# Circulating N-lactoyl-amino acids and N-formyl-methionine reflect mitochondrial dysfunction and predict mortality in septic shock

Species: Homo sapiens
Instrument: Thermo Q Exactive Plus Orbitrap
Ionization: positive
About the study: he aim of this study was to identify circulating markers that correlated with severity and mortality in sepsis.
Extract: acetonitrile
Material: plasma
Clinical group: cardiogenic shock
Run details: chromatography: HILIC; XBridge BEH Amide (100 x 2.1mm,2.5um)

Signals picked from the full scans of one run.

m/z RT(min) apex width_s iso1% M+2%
146.081 2.72 5.0e5 4 - -
168.096 2.72 1.0e5 14 - -
267.078 2.72 9.2e4 10 - -
245.100 2.76 7.1e5 21 10 -
140.082 2.76 4.3e5 14 6 -
199.108 2.76 1.7e5 15 14 -
107.967 2.76 6.6e4 22 - -
510.259 2.76 6.1e4 27 - -
289.253 2.76 5.0e4 32 - -
312.207 2.76 4.6e4 20 - -
261.073 2.76 4.5e4 21 - -
204.134 2.78 2.5e5 12 10 -
142.061 2.78 1.3e5 14 - -
168.063 2.78 8.8e4 10 - -
128.954 2.78 7.2e4 12 - -
80.948 2.78 4.4e4 20 - -
128.082 2.80 3.9e5 10 5 -
151.123 2.80 4.1e4 10 - -
494.285 2.82 1.8e5 33 30 -
235.119 2.82 1.4e5 12 - -
85.028 2.82 1.0e5 16 - -
358.259 2.82 7.0e4 25 - -
245.129 2.82 6.1e4 9 - -
153.058 2.82 5.7e4 12 - -
288.217 2.84 1.2e6 18 16 -
167.074 2.84 2.2e5 10 - -
223.118 2.84 2.0e5 14 - -
132.987 2.84 1.9e5 12 - -
137.046 2.84 1.5e5 11 - -
135.997 2.84 1.4e5 11 - -
271.165 2.84 1.3e5 26 14 -
300.217 2.84 1.2e5 20 - -
154.098 2.84 1.0e5 12 - -
212.103 2.84 9.9e4 11 - -
290.230 2.84 8.1e4 20 - -
189.056 2.84 7.9e4 11 - -
572.289 2.84 6.6e4 28 32 -
268.176 2.84 6.5e4 6 - -
128.107 2.84 4.3e4 45 - -
162.058 2.84 4.1e4 18 - -
309.007 2.84 4.0e4 7 - -
533.326 2.86 2.1e5 30 - -
495.379 2.86 1.8e5 18 27 -
234.085 2.86 1.2e5 9 - -
550.291 2.86 9.6e4 26 31 -
360.274 2.86 7.3e4 22 - -
266.175 2.86 5.5e4 9 - -
240.144 2.86 5.4e4 15 - -
127.039 2.86 4.5e4 21 - -
284.062 2.86 4.0e4 21 - -
403.088 2.88 5.4e5 21 21 -
314.171 2.88 3.4e5 11 - -
240.003 2.88 2.7e5 21 - -
434.317 2.88 1.3e5 29 - -
174.055 2.88 6.4e4 15 - -
538.281 2.88 5.9e4 21 - -
291.258 2.88 5.0e4 17 - -
674.347 2.88 4.6e4 16 - -
246.207 2.88 4.4e4 11 - -
330.098 2.88 4.1e4 23 - -
306.044 2.88 3.9e4 18 - -
293.147 2.90 1.2e5 22 - -
695.325 2.90 6.1e4 16 - -
247.108 2.90 5.9e4 25 - -
100.039 2.90 5.9e4 13 - -
780.552 2.90 4.8e4 17 - -
181.069 2.92 5.5e5 23 6 -
419.062 2.92 9.4e4 19 - -
523.288 2.92 7.2e4 31 37 -
267.074 2.92 6.4e4 19 - -
180.058 2.92 4.8e4 16 - -
194.085 2.92 4.4e4 10 - -
180.057 2.92 4.2e4 10 - -
281.105 2.94 9.0e5 12 15 49
467.348 2.94 6.7e5 28 31 5
534.316 2.94 5.4e5 25 30 4
584.258 2.94 5.2e5 22 20 -
488.277 2.94 4.9e5 29 30 6
114.091 2.94 4.8e5 44 - -
479.229 2.94 3.1e5 20 30 -
508.375 2.94 1.9e5 15 32 -
245.186 2.94 1.9e5 16 13 -
359.125 2.94 1.8e5 21 16 -
273.095 2.94 1.6e5 10 - -
651.362 2.94 1.3e5 15 44 -
143.082 2.94 1.1e5 16 - -
315.134 2.94 1.0e5 24 - -
673.344 2.94 9.0e4 16 - -
470.288 2.94 8.8e4 31 28 -
386.124 2.94 8.4e4 27 - -
921.618 2.94 8.2e4 27 47 -
430.162 2.94 5.8e4 22 - -
135.044 2.94 5.6e4 21 - -
289.071 2.94 5.4e4 17 - -
375.098 2.94 5.3e4 40 - -
334.138 2.94 4.7e4 18 - -
315.175 2.94 4.6e4 13 - -
139.048 2.94 4.6e4 9 - -
339.158 2.94 4.2e4 10 - -
206.103 2.94 4.1e4 11 - -
402.098 2.94 4.1e4 18 - -
137.071 2.96 5.4e5 29 - -
100.112 2.96 1.7e5 82 - -
166.072 2.96 1.6e5 10 - -
173.079 2.96 1.4e5 10 - -
341.157 2.96 1.1e5 10 - -
156.015 2.96 1.0e5 11 - -
215.070 2.96 8.6e4 9 - -
160.097 2.96 7.4e4 12 - -
325.063 2.96 6.1e4 10 - -
218.093 2.96 5.5e4 24 - -
188.054 2.96 5.2e4 9 - -
267.134 2.96 4.3e4 15 - -
154.061 3.01 5.3e5 12 6 -
185.092 3.01 1.2e5 11 - -
308.085 3.03 7.2e5 11 12 -
151.062 3.03 6.0e5 11 8 -
305.086 3.03 5.9e5 11 13 -
286.104 3.03 4.9e5 12 11 -
324.059 3.03 4.3e5 11 - -
202.048 3.03 3.0e5 21 - -
321.060 3.03 2.8e5 11 12 -
124.087 3.03 2.3e5 45 - -
112.051 3.03 2.1e5 11 - -
125.071 3.03 1.7e5 32 - -
136.062 3.03 1.5e5 10 - -
605.237 3.03 1.0e5 16 33 -
141.139 3.03 8.3e4 12 - -
229.118 3.03 7.9e4 12 - -
284.106 3.03 7.1e4 13 - -
288.088 3.03 6.7e4 23 - -
430.295 3.03 5.5e4 23 - -
784.296 3.03 5.0e4 16 - -
477.213 3.03 4.8e4 18 - -
138.074 3.03 4.3e4 26 - -
197.084 3.03 4.0e4 10 - -
312.217 3.05 1.0e6 13 18 -
199.001 3.05 2.8e5 29 9 -
581.239 3.05 1.2e5 24 - -
582.246 3.05 9.2e4 25 - -
583.757 3.05 8.2e4 12 - -
218.048 3.05 7.2e4 11 - -
157.975 3.05 5.3e4 24 - -
183.088 3.05 4.9e4 9 - -
246.109 3.05 4.7e4 10 - -
686.312 3.05 4.1e4 11 - -
146.060 3.07 2.4e5 5 - -
416.056 3.07 1.1e5 11 - -
145.076 3.07 9.6e4 16 - -
190.972 3.07 5.4e4 17 - -
218.021 3.07 4.3e4 18 - -
104.992 3.09 2.0e5 17 - -
319.136 3.09 6.9e4 12 - -
829.392 3.09 5.6e4 7 54 -
157.097 3.09 5.1e4 12 - -
285.100 3.11 5.0e5 7 - -
174.103 3.11 3.5e5 8 - -
235.108 3.11 1.7e5 6 - -
515.263 3.11 1.0e5 5 - -
306.193 3.11 4.9e4 6 - -
420.239 3.11 4.9e4 5 - -
451.007 3.11 4.8e4 11 - -
175.002 3.13 1.1e6 7 5 7
146.060 3.13 4.9e5 5 - -
425.069 3.13 3.5e5 10 - -
441.044 3.13 1.1e5 10 - -
200.054 3.13 9.7e4 6 - -
110.071 3.13 4.5e4 50 - -
295.066 3.15 3.9e5 5 - -
493.281 3.15 1.7e5 7 - -
138.055 3.15 1.2e5 4 - -
438.038 3.15 1.2e5 10 - -
200.997 3.15 1.1e5 29 - -
281.988 3.15 9.4e4 4 - -
468.049 3.15 7.2e4 5 - -
308.184 3.15 7.1e4 13 - -
132.102 3.15 4.6e4 27 - -
118.086 3.17 1.2e6 45 8 -
248.142 3.17 6.0e5 10 - -
144.081 3.17 3.4e5 11 - -
182.104 3.17 3.0e5 4 - -
481.067 3.17 2.2e5 5 - -
267.009 3.17 2.2e5 10 - -
170.060 3.17 2.1e5 11 - -
130.065 3.17 2.0e5 11 - -
226.069 3.17 1.7e5 5 - -
162.055 3.17 1.5e5 23 - -
245.092 3.17 1.5e5 23 - -
101.071 3.17 6.6e4 84 - -
102.055 3.17 6.6e4 23 - -
481.018 3.17 5.4e4 6 - -
77.038 3.17 4.7e4 22 - -
195.099 3.17 4.3e4 5 - -
257.113 3.19 6.3e5 6 10 -
174.998 3.19 3.3e5 16 - -
267.059 3.19 2.2e5 6 - -
96.922 3.19 1.8e5 9 - -
186.076 3.19 1.7e5 6 - -
325.017 3.19 1.6e5 4 - -
143.073 3.19 1.5e5 8 - -
251.102 3.19 1.4e5 5 - -
478.197 3.19 1.3e5 17 - -
231.084 3.19 1.3e5 7 - -
190.050 3.19 1.3e5 23 - -
484.303 3.19 1.1e5 8 - -
75.100 3.19 9.6e4 107 - -
274.201 3.19 8.3e4 7 - -
317.056 3.19 6.5e4 38 - -
98.919 3.19 5.6e4 5 - -
168.066 3.19 5.5e4 6 - -
245.077 3.21 8.4e5 6 - -
80.948 3.21 5.2e5 10 - -
370.172 3.21 5.0e5 7 - -
193.163 3.21 3.4e5 5 - -
152.022 3.21 3.1e5 9 - -
245.027 3.21 2.4e5 6 - -
82.945 3.21 2.0e5 13 - -
256.300 3.21 1.9e5 91 - -
563.380 3.21 1.5e5 7 - -
450.201 3.21 1.4e5 5 - -
268.104 3.21 1.1e5 9 - -
227.144 3.23 1.5e5 7 - -
230.140 3.23 8.3e4 64 - -
313.133 3.23 6.6e4 8 - -
302.196 3.24 1.0e5 8 - -
71.048 3.24 7.3e4 8 - -
172.119 3.26 1.1e6 10 7 -
249.107 3.26 9.1e5 7 - -
371.167 3.26 8.0e5 8 - -
339.141 3.26 6.0e5 8 13 -
332.243 3.26 5.2e5 10 25 -
86.071 3.26 3.7e5 9 - -
258.109 3.26 3.5e5 12 - -
226.082 3.26 2.9e5 13 - -
490.207 3.26 2.2e5 30 - -
99.043 3.26 2.2e5 10 - -
155.093 3.26 1.8e5 8 - -
603.266 3.26 1.5e5 9 - -
104.107 3.26 1.2e5 10 - -
112.051 3.28 6.6e5 10 - -
208.133 3.28 3.6e5 10 - -
279.131 3.28 2.1e5 7 - -
187.155 3.28 1.5e5 7 - -
170.093 3.28 1.0e5 17 - -
86.070 3.28 9.5e4 12 - -
72.044 3.28 7.5e4 13 - -
300.155 3.30 2.3e5 11 - -
114.080 3.32 1.2e6 10 - -
114.025 3.32 8.2e5 9 - -
114.076 3.32 6.1e5 6 - -
114.733 3.32 5.0e5 9 - -
113.405 3.32 5.0e5 9 - -
114.047 3.32 2.9e5 14 - -
113.979 3.32 1.9e5 12 - -
557.143 3.32 1.2e5 13 - -
79.228 3.32 9.9e4 7 - -
79.006 3.32 6.9e4 8 - -
114.057 3.34 5.7e5 12 - -
114.049 3.34 4.8e5 13 - -
114.149 3.34 2.5e5 13 - -
82.053 3.34 5.6e4 7 - -
248.059 3.36 5.2e5 8 - -
284.186 3.36 4.0e5 11 - -
266.175 3.36 1.4e5 5 - -
85.028 3.36 1.1e5 19 - -
330.102 3.36 8.8e4 7 - -
188.128 3.36 6.5e4 16 - -
256.821 3.36 6.1e4 5 - -
181.072 3.36 6.0e4 7 - -
127.039 3.38 7.5e5 9 - -
312.130 3.38 4.5e5 9 - -
240.071 3.38 3.5e5 27 9 -
180.088 3.38 1.5e5 9 - -
230.047 3.38 1.2e5 23 - -
167.070 3.38 1.0e5 6 - -
200.092 3.38 1.0e5 11 - -
79.450 3.38 9.9e4 6 - -
243.128 3.38 9.6e4 7 - -
226.129 3.38 9.3e4 6 - -
272.186 3.40 4.9e5 9 15 -
124.087 3.40 3.7e5 57 - -
223.097 3.40 3.0e5 9 - -
181.086 3.40 1.8e5 9 - -
142.086 3.40 1.4e5 9 - -
285.124 3.40 9.2e4 17 - -
96.044 3.40 5.4e4 42 - -
761.586 3.40 4.7e4 12 - -
364.142 3.40 4.0e4 14 - -
181.061 3.42 2.8e5 9 - -
229.082 3.42 2.8e5 9 - -
212.074 3.42 2.2e5 10 - -
186.185 3.42 1.7e5 4 - -
133.050 3.42 1.6e5 7 - -
156.077 3.42 1.4e5 7 - -
97.028 3.42 1.1e5 9 - -
211.071 3.42 1.1e5 9 - -
121.040 3.42 8.4e4 12 - -
155.081 3.42 7.8e4 10 - -
297.155 3.42 6.7e4 9 - -
251.103 3.42 6.6e4 9 - -
167.045 3.42 5.5e4 7 - -
105.090 3.42 5.5e4 20 - -
351.066 3.42 4.4e4 7 - -
260.186 3.44 1.1e6 11 14 -
160.133 3.44 3.2e5 10 11 -
114.128 3.44 1.4e5 8 - -
111.055 3.44 1.3e5 67 - -
157.061 3.44 1.2e5 9 - -
122.096 3.44 8.3e4 14 - -
585.271 3.44 6.6e4 7 - -
169.061 3.44 6.3e4 11 - -
175.054 3.44 5.8e4 6 - -
269.074 3.44 5.6e4 7 - -
257.149 3.44 5.5e4 7 - -
100.112 3.46 6.2e5 5 - -
160.087 3.46 4.0e5 5 - -
139.050 3.46 2.0e5 11 - -
159.051 3.46 1.1e5 9 - -
152.057 3.46 9.3e4 9 - -
271.093 3.49 1.1e6 10 11 -
125.164 3.49 3.8e5 5 - -
233.129 3.49 9.7e4 11 - -
87.092 3.49 5.8e4 10 - -
122.024 3.49 4.5e4 6 - -
259.093 3.51 4.1e5 9 10 -
143.082 3.51 3.7e5 9 - -
223.071 3.51 1.1e5 10 - -
247.133 3.51 8.2e4 14 - -
224.128 3.51 7.6e4 14 - -
164.057 3.51 7.0e4 10 - -
665.245 3.51 6.5e4 6 - -
193.061 3.51 5.3e4 6 - -
127.073 3.51 5.2e4 6 - -
339.290 3.51 4.1e4 8 - -
603.293 3.53 5.3e5 5 31 10
199.083 3.53 4.1e5 10 7 -
621.304 3.53 3.1e5 5 31 14
266.175 3.53 2.4e5 6 15 -
637.229 3.53 1.8e5 6 30 -
169.053 3.53 1.7e5 14 - -
388.160 3.53 1.3e5 15 - -
638.330 3.53 1.1e5 5 - -
171.088 3.53 1.1e5 9 - -
361.274 3.53 8.8e4 9 - -
195.102 3.53 7.7e4 11 - -
165.076 3.53 5.6e4 11 - -
583.325 3.53 4.3e4 6 - -
138.066 3.53 4.1e4 11 - -
98.984 3.53 4.0e4 10 - -
583.255 3.55 3.1e5 6 - -
581.309 3.55 2.1e5 5 - -
377.146 3.55 1.7e5 9 21 -
599.319 3.55 1.4e5 5 - -
120.011 3.55 1.2e5 27 - -
206.102 3.55 9.3e4 11 - -
416.316 3.55 7.2e4 6 - -
528.263 3.55 4.5e4 6 - -
150.113 3.57 1.0e6 6 7 -
163.042 3.57 6.4e5 9 7 4
126.066 3.57 4.7e5 8 - -
579.293 3.57 3.7e5 5 30 -
330.228 3.57 3.7e5 9 19 -
597.303 3.57 3.1e5 5 - -
154.072 3.57 2.4e5 9 - -
298.115 3.57 1.8e5 10 - -
614.330 3.57 8.4e4 5 - -
337.274 3.57 7.9e4 9 - -
285.027 3.57 7.2e4 8 - -
207.049 3.57 6.1e4 9 - -
99.044 3.57 5.3e4 21 - -
870.079 3.57 4.0e4 12 - -
112.051 3.59 6.2e5 9 - -
158.118 3.59 4.3e5 9 9 -
133.032 3.59 1.3e5 10 - -
112.112 3.59 1.1e5 7 - -
192.069 3.59 7.3e4 13 - -
483.234 3.59 5.4e4 8 - -
476.192 3.59 4.9e4 5 - -
270.155 3.59 4.2e4 5 - -
71.037 3.59 4.0e4 20 - -
91.054 3.61 3.8e5 17 - -
219.077 3.61 3.4e5 12 - -
192.105 3.61 3.0e5 7 9 -
245.150 3.61 1.7e5 5 - -
232.044 3.61 1.4e5 22 - -
270.080 3.61 1.3e5 6 - -
197.129 3.61 1.1e5 7 - -
182.067 3.61 1.0e5 7 - -
83.049 3.61 8.9e4 15 - -
419.552 3.61 7.8e4 14 - -
101.060 3.61 6.5e4 17 - -
211.118 3.61 4.2e4 6 - -
253.128 3.61 4.1e4 5 - -
432.311 3.63 1.1e6 5 30 -
342.044 3.63 1.1e6 17 - -
177.044 3.63 9.2e5 20 - -
179.041 3.63 8.9e5 19 - -
449.338 3.63 5.5e5 5 26 -
478.197 3.63 2.9e5 7 30 -
344.041 3.63 2.7e5 17 - -
